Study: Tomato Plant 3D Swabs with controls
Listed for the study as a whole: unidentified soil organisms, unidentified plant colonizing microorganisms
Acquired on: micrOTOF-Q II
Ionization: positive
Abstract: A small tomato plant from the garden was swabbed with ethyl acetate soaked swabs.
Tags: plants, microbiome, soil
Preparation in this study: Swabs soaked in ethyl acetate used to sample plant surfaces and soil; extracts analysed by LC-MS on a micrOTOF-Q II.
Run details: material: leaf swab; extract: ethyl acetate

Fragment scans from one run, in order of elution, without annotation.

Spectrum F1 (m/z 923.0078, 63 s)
321.934	27
341.948	26
431.938	22
433.941	24
453.949	43
545.960	24
565.964	45
677.977	100
789.990	73
923.016	55

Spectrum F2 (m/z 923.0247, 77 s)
319.931	28
321.930	38
433.933	29
453.947	23
515.963	22
657.977	23
677.985	48
789.985	93
791.006	26
923.015	100

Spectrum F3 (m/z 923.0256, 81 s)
249.923	20
321.922	28
433.938	19
453.943	54
565.948	53
566.954	25
677.985	100
748.284	22
789.985	94
790.985	20

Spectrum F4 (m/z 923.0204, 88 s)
250.921	29
319.928	49
321.930	33
433.929	30
454.932	40
565.950	56
655.959	34
657.973	43
677.976	100
790.005	83

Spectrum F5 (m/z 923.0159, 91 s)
321.931	50
343.846	25
433.941	54
545.961	33
657.967	25
675.966	29
677.974	92
708.665	25
789.995	71
923.015	100

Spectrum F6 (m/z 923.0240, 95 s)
321.931	40
431.949	31
433.938	26
453.950	27
545.954	46
565.963	77
677.966	100
715.367	25
789.985	98
790.982	64

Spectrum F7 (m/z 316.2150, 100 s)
123.121	15
128.109	11
260.061	21
262.061	6
296.903	6
316.214	100

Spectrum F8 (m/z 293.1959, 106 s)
145.049	8
156.102	11
162.076	11
193.143	44
202.110	100
203.107	17
228.124	10
243.142	9
262.901	9
288.908	8

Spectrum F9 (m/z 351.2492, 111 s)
123.119	36
193.140	49
202.111	100
284.185	14
285.181	20
302.198	29
324.216	34
327.226	12
334.729	24
345.239	27

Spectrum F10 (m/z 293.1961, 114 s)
123.119	30
143.095	47
145.047	24
159.066	13
184.134	17
202.108	100
203.113	12
216.123	22
227.140	10
245.149	18

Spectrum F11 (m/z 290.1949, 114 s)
123.117	20
143.095	34
145.051	64
159.070	13
184.132	12
202.109	100
203.110	11
216.123	10
245.155	12
284.186	16

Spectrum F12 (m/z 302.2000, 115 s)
123.116	30
145.051	41
159.066	25
193.142	18
202.109	100
203.111	11
216.125	40
217.126	12
228.131	7
302.198	16
